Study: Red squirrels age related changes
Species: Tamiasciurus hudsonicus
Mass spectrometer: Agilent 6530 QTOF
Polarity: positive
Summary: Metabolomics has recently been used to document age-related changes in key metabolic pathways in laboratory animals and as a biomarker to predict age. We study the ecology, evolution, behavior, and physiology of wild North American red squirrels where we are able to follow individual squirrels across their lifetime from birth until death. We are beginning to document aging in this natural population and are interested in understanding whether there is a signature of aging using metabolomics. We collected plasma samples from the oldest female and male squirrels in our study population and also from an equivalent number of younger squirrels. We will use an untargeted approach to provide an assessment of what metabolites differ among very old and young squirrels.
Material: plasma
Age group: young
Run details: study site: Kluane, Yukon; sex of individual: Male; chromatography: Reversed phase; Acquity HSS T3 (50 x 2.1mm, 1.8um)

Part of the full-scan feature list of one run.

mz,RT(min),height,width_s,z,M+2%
357.300,22.75,1.5e4,3,1,-
441.300,22.75,1.3e4,4,-,-
339.289,22.75,8.1e3,4,-,-
419.317,22.75,4.6e3,5,-,-
459.808,22.75,4.4e3,3,2,-
980.683,22.75,4.2e3,6,1,-
374.325,22.75,3.8e3,3,-,-
544.845,22.75,3.6e3,2,-,-
605.316,22.75,3.4e3,5,-,-
522.358,22.76,1.6e4,3,1,-
614.345,22.76,9.7e3,3,-,-
842.554,22.76,8.8e3,4,1,25
532.349,22.76,7.9e3,4,-,-
848.575,22.76,7.5e3,4,1,-
534.391,22.76,6.7e3,2,-,-
860.531,22.76,6.2e3,3,1,56
104.107,22.76,5.9e3,5,-,-
269.228,22.76,4.3e3,2,-,-
313.274,22.76,4.2e3,3,-,-
556.853,22.76,4.0e3,4,-,-
978.672,22.76,3.9e3,4,1,-
558.360,22.76,3.7e3,3,-,-
693.457,22.76,3.6e3,3,-,-
436.346,22.76,3.5e3,4,-,-
853.534,22.76,3.4e3,4,-,-
675.477,22.76,3.2e3,2,-,-
694.452,22.76,3.2e3,3,-,-
520.341,22.76,1.8e4,5,1,-
556.371,22.76,1.2e4,3,-,-
263.237,22.76,1.1e4,6,1,-
566.329,22.76,5.6e3,6,-,-
610.411,22.76,5.0e3,4,-,-
608.326,22.76,4.6e3,3,-,-
868.561,22.76,4.2e3,5,1,-
267.267,22.76,3.6e3,3,-,-
569.363,22.76,3.5e3,5,2,-
640.366,22.76,3.5e3,2,-,-
167.070,22.76,3.4e3,3,-,-
629.439,22.77,1.7e4,6,1,-
443.315,22.77,1.1e4,9,-,-
601.426,22.77,8.4e3,4,-,-
475.340,22.77,8.4e3,5,-,-
389.273,22.77,8.2e3,4,-,-
463.341,22.77,7.1e3,4,1,-
627.431,22.77,6.9e3,4,-,-
604.312,22.77,6.0e3,4,-,-
330.165,22.77,6.0e3,4,-,-
533.374,22.77,5.0e3,5,-,-
570.358,22.77,5.0e3,4,-,-
645.438,22.77,4.2e3,5,-,-
434.790,22.77,4.1e3,4,-,-
309.243,22.77,4.1e3,3,-,-
605.439,22.77,4.0e3,4,1,-
480.338,22.77,4.0e3,5,-,-
289.251,22.77,3.8e3,3,-,-
649.454,22.77,3.7e3,6,-,-
493.343,22.77,3.7e3,5,-,-
433.329,22.77,3.6e3,16,-,-
591.449,22.77,3.5e3,7,-,-
365.201,22.77,3.3e3,6,-,-
622.388,22.78,2.2e4,3,-,-
467.314,22.78,1.7e4,3,-,-
362.191,22.78,1.2e4,6,1,14
479.341,22.78,1.1e4,4,-,-
376.171,22.78,9.5e3,6,1,-
647.444,22.78,4.7e3,11,1,-
449.332,22.78,4.5e3,3,-,-
468.209,22.78,4.2e3,4,-,-
303.227,22.78,4.2e3,7,-,-
316.231,22.78,3.5e3,6,-,-
559.377,22.78,3.5e3,6,-,-
568.348,22.78,3.4e3,9,-,-
279.232,22.78,3.2e3,21,-,-
341.164,22.79,4.2e3,6,-,-
856.566,22.79,3.9e3,7,1,-
462.357,22.79,3.3e3,2,-,-
325.212,22.80,1.1e4,5,-,-
422.299,22.80,1.0e4,3,-,-
335.168,22.80,9.2e3,6,1,-
557.367,22.80,8.2e3,4,-,-
634.463,22.80,4.2e3,4,-,-
862.584,22.80,3.9e3,3,-,-
404.298,22.80,3.7e3,3,-,-
323.250,22.80,3.4e3,4,-,-
334.169,22.80,3.2e3,3,-,-
428.790,22.81,1.5e4,5,2,-
366.194,22.81,4.0e3,3,-,-
417.332,22.81,3.3e3,5,-,-
721.507,22.81,3.3e3,3,-,-
817.676,22.81,1.5e4,3,-,-
589.430,22.81,7.1e3,5,1,-
160.100,22.81,4.4e3,6,-,-
393.297,22.82,8.9e3,2,1,-
252.641,22.83,4.4e3,2,-,-
465.367,22.83,4.2e3,5,-,-
223.169,22.84,9.5e3,5,1,-
557.861,22.84,5.6e3,6,-,-
541.389,22.84,5.5e3,7,-,-
184.985,22.85,2.0e4,4,1,44
288.670,22.85,1.9e4,3,2,-
145.954,22.85,1.1e4,4,-,-
223.168,22.85,1.0e4,6,1,-
140.995,22.85,8.4e3,4,-,-
633.309,22.85,6.6e3,5,1,-
141.959,22.85,6.1e3,5,-,-
297.657,22.85,4.7e3,3,-,-
566.338,22.85,4.4e3,4,2,-
101.965,22.85,3.8e3,4,-,-
994.699,22.85,3.5e3,6,1,39
182.967,22.85,3.4e3,3,-,-
142.990,22.85,3.3e3,3,-,-
485.306,22.86,5.5e3,4,-,-
441.798,22.86,3.8e3,2,-,-
464.370,22.87,8.0e3,6,-,-
598.389,22.87,5.7e3,3,-,-
633.466,22.88,1.7e4,5,1,34
336.221,22.88,1.5e4,5,-,-
732.480,22.88,1.3e4,3,1,18
356.188,22.88,7.6e3,5,-,-
551.429,22.88,7.6e3,4,-,-
978.708,22.88,7.4e3,3,1,33
678.468,22.88,5.5e3,4,-,-
605.315,22.88,5.5e3,3,-,-
406.778,22.88,5.1e3,3,-,-
352.215,22.88,4.7e3,3,-,-
361.183,22.88,4.6e3,5,-,-
493.348,22.88,4.2e3,4,-,-
427.799,22.88,3.8e3,3,-,-
487.320,22.88,3.5e3,3,-,-
542.323,22.89,1.8e4,4,-,-
295.197,22.89,1.6e4,4,1,-
379.218,22.89,1.2e4,4,-,-
519.334,22.89,1.0e4,3,-,-
601.449,22.89,9.0e3,4,1,-
651.455,22.89,4.8e3,3,1,-
626.446,22.89,4.7e3,4,-,-
393.218,22.89,4.6e3,3,-,-
700.454,22.89,4.6e3,4,1,-
649.440,22.89,4.3e3,6,-,-
402.191,22.89,4.0e3,3,-,-
416.224,22.89,3.8e3,4,-,-
852.538,22.89,3.7e3,9,-,-
399.217,22.89,3.6e3,4,-,-
599.401,22.89,3.6e3,5,-,-
253.648,22.89,3.5e3,4,-,-
605.430,22.89,3.3e3,5,-,-
363.185,22.90,2.2e4,5,1,43
345.210,22.90,1.9e4,5,1,-
353.246,22.90,1.7e4,3,-,-
351.228,22.90,1.2e4,4,-,-
369.211,22.90,1.2e4,4,1,-
557.382,22.90,1.2e4,4,-,-
387.183,22.90,9.8e3,4,-,-
523.360,22.90,8.3e3,4,-,-
375.229,22.90,8.3e3,2,-,-
379.280,22.90,8.2e3,5,-,-
576.397,22.90,6.8e3,4,-,-
389.188,22.90,4.7e3,3,-,-
284.294,22.90,4.5e3,3,-,-
675.461,22.90,4.4e3,3,1,53
507.359,22.90,4.2e3,5,-,-
489.350,22.90,4.1e3,4,-,-
521.351,22.90,4.1e3,3,-,-
329.243,22.90,4.0e3,5,-,-
648.422,22.90,3.9e3,4,-,-
306.275,22.90,3.7e3,3,-,-
289.252,22.90,3.6e3,3,-,-
609.430,22.90,3.2e3,6,1,-
569.383,22.91,2.2e4,5,1,18
339.286,22.91,4.6e3,6,-,-
168.614,22.91,3.9e3,5,-,-
435.324,22.91,3.5e3,3,-,-
858.574,22.91,3.3e3,7,-,-
173.109,22.91,3.2e3,5,-,-
84.960,22.92,1.7e4,4,-,-
99.970,22.92,1.0e4,3,-,-
140.995,22.92,8.2e3,3,-,-
567.373,22.94,2.2e4,6,1,-
339.185,22.95,1.8e4,6,-,-
469.344,22.95,9.8e3,3,-,-
492.377,22.95,6.2e3,2,-,-
337.182,22.95,5.5e3,4,-,-
423.312,22.95,4.9e3,5,-,-
494.364,22.95,4.5e3,3,-,-
657.449,22.95,4.2e3,5,-,-
517.376,22.95,3.7e3,10,-,-
513.355,22.95,3.5e3,4,-,-
544.343,22.96,2.1e4,4,-,-
617.474,22.96,2.0e4,4,1,26
327.229,22.96,2.0e4,3,-,-
542.326,22.96,1.8e4,4,-,-
362.236,22.96,1.7e4,5,-,-
607.455,22.96,1.5e4,3,1,-
378.204,22.96,1.5e4,5,-,-
495.347,22.96,1.4e4,6,-,-
627.430,22.96,1.4e4,5,1,-
549.381,22.96,1.4e4,3,-,-
545.381,22.96,1.3e4,4,-,-
611.430,22.96,1.3e4,7,1,-
471.346,22.96,1.2e4,8,1,27
519.341,22.96,1.2e4,4,-,-
853.723,22.96,1.2e4,5,1,27
561.385,22.96,1.1e4,4,1,-
459.344,22.96,9.2e3,4,1,-
625.441,22.96,9.1e3,4,-,-
447.345,22.96,8.8e3,4,-,-
435.345,22.96,8.1e3,3,-,-
367.218,22.96,8.1e3,4,-,-
341.184,22.96,7.6e3,2,1,-
543.338,22.96,6.8e3,3,-,-
507.369,22.96,6.3e3,4,-,-
541.389,22.96,6.3e3,3,-,-
536.406,22.96,6.1e3,3,-,-
593.442,22.96,5.6e3,5,-,-
368.208,22.96,5.6e3,4,-,-
489.356,22.96,5.5e3,3,-,-
836.552,22.96,5.4e3,4,1,-
573.436,22.96,5.2e3,4,-,-
923.704,22.96,5.1e3,5,1,-
182.963,22.96,5.1e3,6,-,-
305.245,22.96,5.0e3,3,-,-
646.459,22.96,4.9e3,3,-,-
384.207,22.96,4.9e3,6,1,-
571.410,22.96,4.8e3,2,-,-
600.403,22.96,4.7e3,5,-,-
588.411,22.96,4.6e3,5,-,-
432.195,22.96,4.5e3,4,1,-
609.438,22.96,4.4e3,4,-,-
475.349,22.96,4.2e3,5,-,-
637.442,22.96,4.2e3,8,1,-
683.449,22.96,4.1e3,4,-,-
832.575,22.96,4.0e3,4,-,-
780.549,22.96,4.0e3,3,1,-
530.366,22.96,3.9e3,4,-,-
455.323,22.96,3.9e3,4,-,-
659.462,22.96,3.9e3,8,1,-
565.400,22.96,3.8e3,3,-,-
502.220,22.96,3.7e3,3,-,-
481.355,22.96,3.5e3,3,-,-
691.487,22.96,3.5e3,2,-,-
580.414,22.96,3.4e3,4,-,-
623.429,22.96,3.3e3,8,-,-
563.403,22.96,3.2e3,6,-,-
551.390,22.96,3.2e3,2,-,-
655.443,22.96,3.2e3,10,-,-
687.491,22.96,3.2e3,4,-,-
332.293,22.97,2.2e4,3,-,-
497.355,22.97,1.5e4,3,1,-
522.361,22.97,1.2e4,4,-,-
367.321,22.97,9.5e3,3,-,-
559.410,22.97,8.2e3,3,-,-
451.245,22.97,7.8e3,4,-,-
267.267,22.97,7.6e3,4,-,-
410.214,22.97,7.4e3,3,-,-
719.569,22.97,7.3e3,3,-,-
591.453,22.97,7.1e3,5,-,-
521.358,22.97,6.9e3,3,-,-
741.547,22.97,6.6e3,3,-,-
597.444,22.97,6.5e3,5,1,-
265.253,22.97,6.2e3,3,-,-
806.561,22.97,5.1e3,4,1,-
515.381,22.97,5.1e3,3,-,-
641.426,22.97,4.9e3,3,-,-
808.575,22.97,4.6e3,5,1,77
383.307,22.97,4.4e3,3,-,-
480.349,22.97,4.3e3,5,-,-
621.460,22.97,4.2e3,4,-,-
167.071,22.97,4.2e3,3,-,-
405.235,22.97,4.1e3,4,-,-
572.387,22.97,4.0e3,6,-,-
534.385,22.97,3.9e3,5,-,-
442.246,22.97,3.8e3,3,-,-
829.545,22.97,3.5e3,4,-,-
856.572,22.97,3.3e3,4,1,-
812.546,22.97,8.3e3,4,1,-
626.588,22.97,7.8e3,3,-,-
427.335,22.97,3.7e3,3,-,-
520.189,22.97,3.6e3,21,-,-
790.556,22.97,3.4e3,3,-,-
644.435,22.97,3.4e3,10,-,-
648.571,22.98,1.9e4,4,-,-
337.268,22.98,1.1e4,6,1,-
878.618,22.98,5.5e3,2,-,-
873.610,22.98,3.3e3,4,-,-
868.552,22.98,3.2e3,5,1,-
436.806,22.99,1.3e4,3,1,-
295.679,22.99,1.1e4,5,2,-
571.877,22.99,5.8e3,3,-,-
588.404,23.00,7.3e3,3,-,-
461.812,23.00,3.7e3,3,-,-
333.280,23.01,7.9e3,3,1,-
389.200,23.01,6.3e3,4,-,-
371.224,23.01,4.8e3,3,-,-
349.274,23.01,4.6e3,3,-,-
243.211,23.02,1.6e4,3,1,-
181.122,23.02,5.8e3,3,-,-
453.336,23.02,5.7e3,16,-,-
195.138,23.02,5.3e3,3,-,-
197.153,23.02,4.7e3,3,-,-
183.138,23.02,4.2e3,3,-,-
473.359,23.02,3.6e3,9,-,-
211.167,23.02,3.3e3,3,-,-
471.346,23.02,5.6e3,4,-,-
565.408,23.02,4.3e3,6,-,-
578.419,23.03,1.3e4,4,-,-
586.394,23.04,4.1e3,2,-,-
409.240,23.05,1.1e4,3,1,41
469.361,23.05,5.1e3,5,1,-
309.212,23.05,4.9e3,4,-,-
439.321,23.05,4.2e3,2,-,-
423.308,23.06,5.5e3,3,-,-
449.353,23.06,3.6e3,12,-,-
521.359,23.06,3.2e3,13,-,-
629.451,23.07,6.4e3,4,1,-
358.308,23.07,3.8e3,3,-,-
593.448,23.07,3.2e3,5,1,-
367.197,23.07,1.7e4,2,1,17
353.244,23.07,1.0e4,4,1,-
390.223,23.07,1.0e4,4,1,-
655.494,23.07,8.4e3,2,1,-
174.117,23.07,8.0e3,3,2,-
363.201,23.07,6.4e3,4,-,-
309.275,23.07,5.6e3,4,-,-
182.966,23.07,5.5e3,6,-,-
404.202,23.07,5.3e3,3,-,-
595.438,23.07,5.1e3,18,-,-
445.226,23.07,5.1e3,22,-,-
468.214,23.07,4.4e3,6,-,-
358.197,23.07,4.0e3,3,-,-
269.247,23.08,9.4e3,3,1,-
394.225,23.08,7.8e3,3,1,35
335.232,23.08,4.6e3,5,-,-
599.459,23.08,4.4e3,6,-,-
441.333,23.08,3.9e3,6,-,-
194.631,23.08,3.3e3,4,-,-
337.272,23.09,9.0e3,3,-,-
693.457,23.09,3.4e3,2,1,-
937.745,23.10,1.2e4,15,1,27
874.785,23.10,5.8e3,7,1,28
140.995,23.11,1.2e4,11,-,-
142.990,23.11,5.0e3,10,-,-
494.360,23.11,4.2e3,3,1,-
116.986,23.11,3.9e3,11,-,-
323.254,23.11,3.7e3,8,-,-
775.618,23.12,1.3e4,3,1,-
186.981,23.12,1.3e4,11,1,-
101.965,23.12,5.6e3,10,-,-
145.954,23.12,1.6e4,11,1,19
99.969,23.12,1.4e4,11,-,-
311.238,23.12,9.1e3,3,-,-
379.290,23.12,3.3e3,6,-,-
191.109,23.13,2.2e4,3,2,-
391.285,23.13,1.8e4,3,1,-
362.236,23.13,7.6e3,3,-,-
425.266,23.13,7.2e3,4,1,-
585.393,23.13,5.2e3,4,1,-
842.590,23.13,5.2e3,6,1,-
359.295,23.13,4.9e3,3,-,-
803.546,23.13,3.9e3,2,1,-
436.343,23.13,3.7e3,4,-,-
573.443,23.13,3.7e3,18,-,-
588.403,23.14,6.5e3,3,-,-
523.374,23.14,6.1e3,11,-,-
604.435,23.14,3.6e3,4,1,29
820.551,23.14,3.3e3,4,1,-
783.575,23.15,1.7e4,3,1,17
798.565,23.16,9.6e3,4,1,-
377.321,23.16,4.4e3,4,-,-
129.054,23.16,3.8e3,3,-,-
71.086,23.16,3.7e3,3,-,-
498.268,23.16,3.5e3,2,-,-
269.227,23.17,1.1e4,3,-,-
235.169,23.17,1.1e4,3,-,-
497.363,23.17,1.0e4,3,-,-
181.121,23.17,8.2e3,3,-,-
364.263,23.17,7.9e3,2,2,-
249.184,23.17,7.5e3,3,-,-
259.193,23.17,7.1e3,3,-,-
579.300,23.17,3.9e3,4,-,-
195.138,23.17,3.3e3,3,-,-
357.223,23.17,3.3e3,3,-,-
149.095,23.17,3.3e3,3,-,-
137.132,23.17,5.0e3,3,-,-
221.156,23.17,3.7e3,3,-,-
151.147,23.17,3.2e3,3,-,-
538.420,23.19,1.3e4,3,-,-
401.341,23.19,1.3e4,3,1,-
440.372,23.19,8.8e3,3,-,-
580.435,23.20,1.7e4,4,1,-
671.513,23.20,8.4e3,6,1,-
385.345,23.20,5.2e3,4,-,-
187.622,23.21,1.6e4,4,2,-
245.227,23.21,1.2e4,4,1,-
367.335,23.21,1.2e4,4,1,-
199.169,23.21,4.6e3,3,-,-
369.349,23.21,4.4e3,7,1,-
171.137,23.21,4.3e3,3,-,-
185.152,23.21,4.3e3,3,-,-
461.867,23.21,3.8e3,2,-,-
397.272,23.22,9.4e3,2,-,-
